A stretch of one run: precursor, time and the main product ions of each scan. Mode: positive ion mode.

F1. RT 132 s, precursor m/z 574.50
135.0013:62 150.9759:32 162.0486:9 191.0368:12 194.0206:19 203.0499:14 207.0170:10 222.8732:9 247.0142:13 256.8142:12 289.0420:9 304.9683:54 306.9742:25 315.0043:20 320.9479:16 335.9304:9 359.0282:100 360.0336:11 362.9332:20 363.9937:9 364.9297:12 374.7257:11 375.0015:13 386.0711:9 392.8479:9 416.9911:15 418.0413:12 418.9911:9 446.6597:9 456.6957:12 474.9302:13 484.8296:10 500.9500:12 520.8519:12 529.0063:9 551.5012:10

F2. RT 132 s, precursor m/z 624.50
135.0017:54 150.9760:25 194.0219:13 203.0500:24 221.0817:18 247.0174:14 250.9203:12 256.8176:12 266.8966:14 304.9698:40 306.9713:13 315.0055:23 320.9477:16 355.0679:62 356.0694:25 359.0293:100 362.9351:17 375.0018:18 388.7111:14 398.0307:12 416.9882:11 418.9829:13 422.8925:12 430.6983:13 496.8173:12 532.8971:13 604.6262:17 604.9325:11 607.7962:11 607.9376:11 608.8435:18 610.1831:77 610.7421:13 611.1819:55 612.1812:40 615.1333:14

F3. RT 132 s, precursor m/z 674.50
135.0015:66 150.9762:31 191.0419:17 194.0208:27 203.0508:27 247.0121:16 256.8210:12 287.9440:13 304.9719:51 306.9698:17 310.8705:15 315.0065:17 320.9464:26 338.9167:17 341.0172:12 355.0666:14 359.0295:100 360.0303:14 362.9312:17 364.9251:12 368.8562:12 375.0070:14 378.9001:14 416.9888:17 418.0575:16 420.0279:13 429.0843:14 430.0961:12 467.7830:13 480.8419:15 534.9058:12 538.7917:15 548.8732:12 654.8988:12 656.7159:17 672.7261:14

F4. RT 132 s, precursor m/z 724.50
135.0029:34 150.9803:22 194.0237:26 203.0527:29 247.0190:18 304.9826:49 306.9724:23 308.8787:18 310.8724:18 320.9468:25 359.0316:100 362.9345:29 364.9229:17 378.9161:20 418.9796:20 420.8870:21 430.7063:21 471.0487:22 481.7531:19 492.8478:33 534.9109:27 540.8128:31 548.8804:21 588.9717:23 598.7555:24 631.8980:18 700.9901:21 702.8898:18 703.9246:19 704.6645:29 704.8751:40 706.8719:27 708.7742:36 710.6398:21 714.6813:18 716.7057:19

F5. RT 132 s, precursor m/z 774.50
135.0032:48 304.9756:59 359.0317:100 446.6726:38 488.6642:45 490.6520:65 532.9041:33 546.6171:34 548.6102:76 550.6066:46 564.5903:45 578.5740:31 586.9605:34 594.7538:31 601.6169:47 604.5663:38 606.5695:61 608.5680:57 610.5554:34 620.5466:31 622.5419:35 624.5413:49 662.5287:35 664.5326:43 666.5278:44 668.5317:46 680.5049:51 682.4958:63 726.4844:39 736.4648:33 738.4587:40 759.2173:39 760.8304:49 765.8144:33 767.7836:42 768.7326:43

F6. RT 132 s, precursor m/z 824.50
203.0525:45 219.0234:48 359.0310:100 628.7531:32 632.5868:38 644.9153:38 664.5249:48 666.5401:40 696.4573:79 698.4550:35 700.4892:32 712.8867:32 725.6793:37 740.7148:31 754.4340:35 778.4550:32 780.4377:35 782.4475:66 800.4046:78 807.5834:33 807.7480:33 812.3798:46 812.4423:34 812.6815:59 813.0124:39 814.3914:69 814.8918:53 815.7831:33 816.3692:53 816.8867:46 818.3753:43 818.7805:35 818.8970:49 820.7955:46 820.8777:31 822.7870:71

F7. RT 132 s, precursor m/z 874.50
134.9999:37 304.9732:51 359.0258:94 416.9778:39 540.7997:42 560.6304:39 577.5068:44 604.5417:38 644.9146:42 661.7441:80 680.4986:43 704.6535:53 736.4700:37 762.4415:76 780.4372:80 782.4454:67 793.7056:41 800.4095:93 832.5389:42 837.5461:40 850.7955:37 852.7652:43 855.8610:43 856.4767:37 856.7263:67 857.8990:43 859.5740:38 862.6873:53 862.8034:67 863.6000:48 866.4411:40 866.5280:57 866.7362:38 870.4138:76 870.9141:92 872.4597:100

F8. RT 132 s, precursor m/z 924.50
219.0274:77 359.0244:55 656.7459:83 668.5241:38 699.0248:44 770.5387:41 772.7551:46 784.4427:39 792.6146:50 798.4006:42 798.4430:45 800.4105:95 814.3757:93 824.5374:48 824.6822:48 846.4859:43 863.5087:49 888.4944:39 888.6500:61 890.5568:44 900.6049:100 902.5125:44 902.6567:45 902.8180:39 904.5136:89 904.6365:42 905.8309:84 906.5118:95 908.5234:50 908.7896:45 909.2379:73 916.7169:39 918.5272:40 918.6138:42 919.5496:42 921.8531:45

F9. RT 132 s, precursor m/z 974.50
359.0252:38 724.7383:41 733.8306:36 746.5042:37 780.4713:68 782.4496:70 784.4409:66 786.4233:83 796.4180:50 810.4067:53 818.4393:43 836.3672:44 848.4693:34 852.4652:39 866.4479:52 877.5463:50 952.3367:31 953.5847:46 954.6762:49 955.5748:57 955.8562:39 956.3103:55 957.5632:47 958.5734:78 960.6061:55 961.6003:57 962.3553:31 964.7180:42 965.5519:34 966.5253:31 968.6703:31 970.6317:100 972.3055:97 972.5063:42

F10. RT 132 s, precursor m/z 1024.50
150.9769:36 776.4734:31 778.4501:31 780.4447:65 784.4368:100 794.4179:31 796.4211:75 798.4093:50 800.3824:31 800.4150:60 802.4024:41 804.4161:56 814.4042:69 871.5324:52 888.6801:46 891.7095:53 908.5001:27 914.5118:27 920.5777:27 924.6184:27 929.6666:27 945.6754:27 1002.8563:35 1008.5461:28 1008.8152:49 1008.8780:28 1011.5173:28 1013.8901:28 1014.3228:49 1016.6260:28 1018.2927:28 1018.5195:49 1018.5631:35 1018.7471:42 1019.9337:28 1021.7340:57

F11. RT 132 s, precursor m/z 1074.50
203.0505:39 784.4665:60 798.3913:69 800.4077:70 820.3946:53 834.4718:71 852.6621:45 888.5748:55 890.5201:55 947.4786:56 962.5480:66 963.5336:57 964.7049:38 965.4771:38 986.6634:38 993.6401:39 1013.2877:39 1016.8601:39 1020.5381:39 1022.4609:49 1040.3529:79 1042.4219:59 1051.6047:40 1053.7281:50 1054.2633:79 1054.7063:45 1055.9481:40 1056.3153:70 1056.7238:80 1058.6849:40 1060.2596:90 1062.4331:50 1064.5563:50 1067.9963:40 1068.4210:80 1070.3652:100

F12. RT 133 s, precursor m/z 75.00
53.0022:6 55.0539:5 56.0477:3 57.0542:4 58.0642:3 59.0552:64 59.8587:5 60.0429:100 61.0391:19 65.0367:2 69.0420:3 70.0620:2 72.0795:3

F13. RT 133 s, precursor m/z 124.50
56.0499:40 57.0613:11 58.0658:98 59.0728:29 60.0446:15 60.0806:7 61.0116:27 61.0382:5 65.0388:7 67.0550:6 69.0664:6 70.0656:44 71.0618:8 72.0800:33 73.0625:5 74.0236:5 77.0396:5 80.9464:10 83.0595:6 84.0440:49 84.0806:26 85.0495:4 85.0825:3 86.0636:9 87.0271:4 91.0542:5 93.0626:4 96.0770:4 102.0536:4 104.0515:13 104.1052:7 114.0643:24 115.0642:5 116.0708:8 118.0859:100 119.0866:8

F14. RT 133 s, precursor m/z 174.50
56.0496:15 59.0622:12 60.0803:10 61.0105:18 69.0321:7 70.0651:72 80.9477:25 82.9448:12 84.0444:11 84.0806:16 85.0285:14 100.0755:16 102.0914:8 103.0395:16 104.0530:7 110.0712:11 111.0897:9 116.0707:12 118.0870:23 130.0527:7 130.0886:10 133.0306:10 135.0034:54 143.1170:8 145.0525:8 149.0244:11 152.0639:7 157.0975:88 158.1039:9 160.0976:12 160.1349:10 162.0507:8 162.1135:100 163.0445:12 163.1165:14 171.0785:9

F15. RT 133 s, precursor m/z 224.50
69.0690:4 70.0646:4 80.9460:6 85.0274:8 96.9191:4 100.0731:11 111.1153:5 113.0180:4 119.0841:5 127.1096:4 129.0687:7 133.1005:4 135.0025:100 136.0063:4 144.1003:4 145.1018:7 149.0238:13 150.9769:5 157.0974:6 161.0972:3 164.9203:6 177.1277:6 178.0505:3 187.0594:4 191.0418:7 203.0526:66 203.1405:12 204.0574:5 204.1253:8 205.0582:4 205.1602:23 206.1599:4 209.0561:5 219.1739:9 220.1811:10 221.0869:6

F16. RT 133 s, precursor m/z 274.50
57.0696:3 80.9477:17 82.9446:5 96.9216:4 104.1063:3 121.0287:4 135.0039:61 136.0072:3 138.9064:3 140.0689:3 140.9033:3 149.0238:100 150.0271:12 150.9781:16 161.0958:3 162.0511:8 164.9216:15 165.0141:2 174.0129:4 180.8958:4 184.0686:2 191.0385:3 194.0227:8 196.8658:2 200.0422:3 201.0483:3 203.0536:15 205.0860:6 221.0213:5 225.0336:2 240.9946:3 251.1616:2 258.1133:5 259.2046:3 262.1296:5 267.0604:8

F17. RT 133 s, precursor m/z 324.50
80.9463:6 82.9440:3 96.9206:3 135.0018:100 136.0032:5 150.9765:17 154.9675:4 162.0500:10 164.9202:11 174.0114:2 187.0566:2 191.0391:6 192.9602:2 194.0205:18 194.9591:2 196.8676:2 197.9243:3 198.8602:3 203.0513:21 247.0150:4 250.9175:2 270.9756:2 276.9312:2 280.0833:2 280.9578:3 289.0427:3 301.1405:5 302.1427:2 304.9729:3 315.0026:4 317.1772:2 320.0952:2

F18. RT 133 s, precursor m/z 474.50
135.0035:100 147.0652:15 150.9775:25 164.9206:11 180.8932:9 191.0408:12 194.0226:27 196.8640:9 203.0520:7 207.0328:13 221.0851:18 247.0169:18 254.8205:8 256.8214:16 270.9763:8 276.9288:10 304.9774:28 306.9683:8 308.8754:9 315.0083:17 341.0193:49 342.0213:24 343.0173:15 359.0315:70 362.9318:15 363.9980:8 364.9320:13 369.1266:13 371.1246:7 375.0084:9 429.0906:25 430.0926:16 445.1229:46 446.1212:24 447.1228:13 462.1506:10

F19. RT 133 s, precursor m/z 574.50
135.0012:82 150.9745:25 162.0493:10 191.0378:10 194.0207:24 196.8656:10 203.0512:26 209.9934:9 219.0228:21 247.0124:18 256.8167:10 304.9740:48 306.9676:16 314.9959:17 320.9457:10 338.9108:12 359.0285:100 360.0296:17 362.9322:17 363.9979:9 364.9281:10 365.9911:9 368.8356:9 378.8816:9 392.8494:10 398.0447:11 398.7556:10 416.9893:14 420.8860:10 426.7966:10 448.6670:11 474.9361:11 480.8461:14 482.8440:12 509.8441:9 562.7395:12

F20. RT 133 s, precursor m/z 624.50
135.0016:36 150.9744:18 191.0375:11 194.0226:14 203.0539:18 219.0273:14 221.0780:15 247.0140:11 304.9752:31 315.0003:17 320.9513:15 355.0681:44 356.0673:14 358.0489:16 359.0334:56 360.0323:9 380.9064:11 398.0405:9 415.0292:9 416.9916:10 422.8862:11 424.8863:13 529.0015:9 534.9008:13 548.8839:9 602.9334:13 604.9189:9 609.5643:11 610.1855:100 610.8964:10 611.1830:72 612.1819:56 613.1825:23 614.1797:10 614.7597:9 618.1436:9

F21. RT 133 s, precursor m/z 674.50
135.0014:63 150.9754:25 194.0214:29 203.0528:21 209.9925:17 304.9757:55 306.9695:34 314.9982:23 320.9494:24 341.0232:18 359.0290:100 360.0405:17 362.9375:24 374.9970:15 380.9134:15 386.0827:20 404.9819:16 416.9930:22 426.8183:16 429.0907:24 484.7396:16 500.7231:15 534.9180:30 548.6108:19 559.9548:19 564.8286:20 566.9282:17 586.9660:18 611.8709:15 648.6968:16 650.8274:18 654.7209:19 656.9445:25 657.6959:22 658.7289:18 664.7813:15

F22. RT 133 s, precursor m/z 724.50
135.0025:49 150.9777:30 194.0243:22 203.0503:44 219.0252:23 304.9763:57 306.9798:28 315.0043:27 359.0316:100 360.0234:20 361.0328:15 362.9355:22 364.9247:20 374.9994:16 416.9842:18 418.0536:19 480.8588:18 483.8282:17 528.9992:19 529.8478:18 532.8914:20 538.8094:20 544.7082:21 566.8879:17 595.8652:16 596.7923:19 636.8046:16 656.7200:19 700.9649:25 703.7488:24 703.8919:19 706.8737:34 712.6750:29 713.7246:20 716.7057:19 722.5032:18

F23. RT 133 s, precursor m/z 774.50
134.9992:16 203.0515:26 304.9729:26 359.0256:100 362.9422:17 534.9020:16 548.6047:26 550.6072:26 564.5795:18 566.5800:18 592.8533:20 593.7007:16 594.6595:16 596.7626:18 604.5797:23 606.5680:41 608.5691:21 622.5377:22 624.5433:26 646.8962:19 664.5320:26 666.5181:20 668.5215:21 678.4868:16 680.5013:29 722.5007:20 724.4821:20 726.4833:24 740.4708:18 757.6030:17 758.2381:23 758.9464:20 759.2264:40 762.8331:16 764.6310:19 768.7477:20

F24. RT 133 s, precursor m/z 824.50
203.0516:41 219.0287:25 359.0280:68 362.9307:24 586.9659:34 590.8647:27 606.5568:42 624.5522:28 661.6863:31 662.5257:44 666.5107:29 688.6418:26 722.4690:28 726.6699:44 732.6281:30 734.6261:32 752.4166:27 778.4827:34 780.4319:25 782.4482:33 802.3953:30 802.6813:25 804.8416:28 809.7245:36 810.7356:28 812.3865:51 813.0135:28 814.3868:100 815.8041:25 816.3969:48 816.8813:52 818.3836:30 818.7891:30 820.3594:27 820.7867:57 822.7053:30

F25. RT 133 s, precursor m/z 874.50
304.9726:54 306.9708:36 359.0293:44 551.5034:39 577.5451:28 586.5951:30 668.5337:28 683.6827:36 698.7045:37 708.7723:42 736.4900:34 745.6203:32 780.4309:46 780.5132:30 796.4341:33 814.3785:40 842.4258:31 851.7706:100 852.7537:62 852.8065:41 853.5996:32 853.8304:36 854.4481:36 854.7974:48 858.7070:36 860.5915:36 861.5686:41 863.8098:41 864.4800:32 864.7943:37 865.6401:30 866.4004:34 866.7769:41 871.5105:69 871.7043:35 872.6696:41

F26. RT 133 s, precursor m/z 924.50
219.0279:31 320.9485:31 510.7625:31 588.6114:32 676.5974:31 698.9733:32 744.6412:33 782.4355:37 784.4465:49 792.4298:44 796.4107:66 798.4151:76 800.4055:72 805.5629:34 812.3884:82 826.4186:35 832.5235:40 900.8723:36 902.5400:37 904.5352:81 905.8080:37 906.5290:32 908.5131:42 908.7991:36 912.5217:55 914.8588:42 916.6293:42 916.7692:37 917.5742:47 918.4680:32 918.7585:31 919.7433:31 920.7310:42 921.7804:37 922.0018:32 922.4850:100

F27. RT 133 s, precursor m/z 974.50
203.0540:30 359.0294:30 532.9099:61 684.5064:29 772.6774:36 780.4395:82 782.4360:95 784.4515:87 786.4423:42 794.6098:48 796.4213:64 798.4190:43 800.4019:69 804.3929:32 812.3993:32 816.3748:54 856.6677:55 882.3186:39 886.6337:56 950.8738:35 952.5375:35 952.8426:35 954.7418:38 956.0843:41 956.5876:70 956.6826:41 957.4647:41 960.4766:32 960.5759:53 966.4876:52 970.5750:44 971.8600:41 972.2981:100 972.5383:32 972.6189:35 972.7721:80

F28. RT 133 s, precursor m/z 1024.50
203.0540:38 666.5117:45 775.5615:31 778.4585:58 780.4312:99 782.4205:68 784.4191:53 796.4131:66 798.4082:100 800.4192:41 802.3939:56 812.3743:44 814.5945:50 816.3856:38 862.5168:78 888.4874:33 890.4753:85 898.3605:40 900.3680:53 910.5327:46 913.5949:53 931.5546:67 950.6512:34 984.4699:41 1000.6255:49 1001.7417:70 1002.8004:56 1004.4522:56 1005.6263:56 1006.6644:56 1009.5126:63 1010.6337:35 1011.5992:49 1014.2690:70 1018.2928:46 1022.7917:56

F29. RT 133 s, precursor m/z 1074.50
203.0525:46 219.0268:36 782.4484:72 796.4739:60 798.4294:52 800.4006:43 816.5747:35 834.4846:44 875.5444:45 881.5469:36 886.4848:45 908.5096:37 914.3420:37 922.5336:37 948.6145:37 956.3026:66 968.2294:38 1050.8799:79 1051.4202:49 1052.2275:44 1055.3895:69 1055.6890:40 1056.4449:39 1056.7020:74 1057.6772:49 1058.7412:39 1062.2764:45 1064.0229:40 1064.5034:45 1067.8253:45 1068.2699:59 1069.3816:100 1069.6320:40 1070.2694:40 1072.3125:60 1072.4697:40

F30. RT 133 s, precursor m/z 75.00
50.0118:2 53.0010:6 53.0372:2 54.0387:3 55.0532:8 56.0484:4 57.0573:6 58.0638:3 59.0571:54 59.8610:2 60.0430:100 61.0386:22 62.0484:3 65.0354:2 67.0581:3 69.0435:4 70.0633:4 71.0572:3 72.0804:3

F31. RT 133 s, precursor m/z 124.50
55.0537:11 56.0485:47 57.0339:5 57.0558:10 58.0642:98 59.0709:23 60.0435:21 60.0785:8 61.0098:39 61.0323:9 65.0374:12 67.0533:9 69.0661:5 70.0649:45 71.0640:7 72.0798:35 73.0644:10 77.0371:8 79.0528:6 80.9459:12 83.0622:9 84.0429:52 84.0799:35 85.0815:5 86.0618:7 91.0511:5 102.0543:5 104.0501:12 104.1055:10 105.0666:4 114.0652:24 116.0716:9 118.0854:100 119.0858:16 120.0650:5 121.0289:11

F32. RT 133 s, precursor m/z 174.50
56.0495:18 59.0605:13 60.0803:12 61.0099:15 70.0650:56 80.9475:19 82.9442:7 83.0548:8 84.0433:7 84.0797:11 85.0286:20 100.0754:15 102.0907:8 103.0399:18 104.0516:11 110.0717:13 111.0906:17 116.0706:17 117.0680:8 118.0860:24 130.0508:9 130.0882:15 133.0315:14 135.0033:58 145.0516:9 149.0215:10 156.0819:8 157.0982:83 158.0997:17 160.0980:13 160.1353:9 162.1136:100 163.0625:7 163.1176:12 170.0970:7 171.0783:7

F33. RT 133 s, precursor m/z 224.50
70.0649:5 80.9460:5 85.0265:5 91.0539:3 96.9199:4 100.0747:8 129.0696:5 133.0986:3 135.0015:100 136.0051:3 144.0999:5 145.0994:5 149.0218:14 150.9750:6 153.1245:4 157.0977:6 158.0898:3 159.0655:4 163.0455:3 164.9196:10 167.0861:3 174.0128:4 177.0540:4 177.1274:6 187.0564:5 191.0410:3 203.0526:68 203.1399:5 204.0567:7 204.1215:9 205.1578:26 206.1606:3 209.1516:3 215.0138:3 219.1702:11 220.1810:9

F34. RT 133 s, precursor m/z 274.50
57.0696:4 80.9478:17 82.9451:5 96.9212:4 104.1067:3 121.0287:4 125.0009:3 135.0036:68 140.0674:3 142.9406:3 149.0242:100 150.0272:12 150.9771:16 154.9708:3 161.0953:4 162.0510:10 164.9204:15 165.0113:3 174.0156:6 175.1178:3 178.0202:3 180.8963:3 183.1110:3 191.0394:4 193.1108:3 194.0231:10 198.8604:3 201.0503:3 203.0525:18 205.0899:8 221.0192:6 229.2172:3 239.1599:3 258.1107:8 265.0192:3 267.0604:10

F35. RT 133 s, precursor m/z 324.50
80.9464:7 82.9433:2 96.9195:3 135.0018:100 136.0045:5 150.9759:13 154.9698:2 162.0485:7 164.0277:3 164.9192:13 174.0104:4 187.0601:3 191.0383:7 192.0380:3 192.9585:3 194.0208:20 194.9612:2 199.1670:2 203.0530:20 209.9915:3 219.0203:3 231.9706:2 247.0141:2 258.9845:3 260.9481:3 267.0628:2 280.9597:4 289.0426:2 290.0425:3 301.1339:5 304.9724:3 306.9799:3 315.0018:5 322.9518:3

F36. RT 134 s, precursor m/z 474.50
135.0010:100 147.0641:16 150.9757:25 164.9180:14 191.0383:10 194.0194:26 196.8642:8 203.0487:7 207.0302:21 221.0820:15 247.0142:19 250.9174:9 256.8197:10 281.0519:8 295.1010:7 304.9741:21 306.9717:8 315.0034:15 320.9531:10 337.9330:7 338.9167:8 341.0171:39 342.0149:12 343.0126:13 359.0274:60 362.9328:12 364.9274:12 369.1254:9 375.0010:7 378.9067:8 429.0806:39 430.0886:10 445.1183:41 446.1167:20 447.1151:12 467.1020:7

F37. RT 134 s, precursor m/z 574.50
135.0023:98 150.9769:33 162.0484:14 191.0358:16 194.0223:27 203.0527:19 247.0162:26 304.9747:50 310.8687:15 315.0038:26 320.9461:13 338.9183:14 343.9899:14 359.0302:100 360.0338:23 362.9320:22 363.9986:16 372.7333:14 374.7337:12 375.0051:16 378.9120:22 380.8955:11 394.8402:13 396.9005:13 416.9996:19 418.0493:11 426.7756:16 444.6708:11 446.6730:19 480.8605:14 523.4088:12 524.7660:11 538.8135:19 552.2311:14 554.6083:11 554.7602:13

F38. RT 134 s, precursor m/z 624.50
135.0035:93 150.9782:36 194.0208:42 203.0508:23 221.0849:19 247.0191:20 250.9140:12 254.8230:12 256.8214:12 267.0008:15 281.0475:13 292.9261:11 304.9741:33 305.9826:14 306.9726:33 310.8836:15 315.0031:16 320.9531:17 322.9429:12 355.0720:53 356.0714:20 357.0725:15 359.0296:100 364.9364:18 375.0062:11 400.9742:11 418.0503:15 420.9084:11 474.9663:11 480.8550:13 532.8922:12 534.9038:13 610.1827:77 611.1887:38 612.1849:28 613.1858:16

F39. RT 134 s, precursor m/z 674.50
135.0034:72 150.9754:41 191.0419:20 194.0240:36 203.0524:39 219.0253:20 247.0203:23 250.9221:13 254.8257:15 276.9292:15 281.0569:16 304.9737:65 306.9696:29 310.8757:15 314.9946:23 320.9506:25 322.9524:20 341.0211:17 355.0701:13 358.0585:14 359.0319:100 362.9305:18 398.0466:14 400.0416:14 416.9874:29 418.9789:18 429.0902:35 431.0757:14 438.8473:13 456.7431:14 474.9492:14 484.7498:13 556.6786:15 616.7680:13 656.6380:17 660.6572:14

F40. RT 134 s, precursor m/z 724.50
135.0015:25 150.9799:17 194.0244:15 203.0547:20 304.9772:36 306.9712:16 320.9505:16 344.0305:14 359.0298:100 375.0002:17 416.9960:15 454.8248:17 475.9713:16 586.9628:17 588.9565:41 594.8612:15 606.8408:16 607.9374:17 612.7496:17 634.8983:23 668.8096:15 674.7612:17 704.6343:23 704.8663:20 705.8981:26 706.7639:21 706.8791:15 708.7878:42 710.7755:28 712.6945:29 713.6780:21 715.7454:21 718.5684:15 718.6928:19 718.8660:15 722.8362:16

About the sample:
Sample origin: Homo sapiens
MS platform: TripleTOF 5600+
This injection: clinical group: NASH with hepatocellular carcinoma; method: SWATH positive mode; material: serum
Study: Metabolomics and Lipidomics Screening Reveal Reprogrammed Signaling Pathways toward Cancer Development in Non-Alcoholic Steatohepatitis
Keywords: NASH, HCC, Cancer, Metabolomics
MassIVE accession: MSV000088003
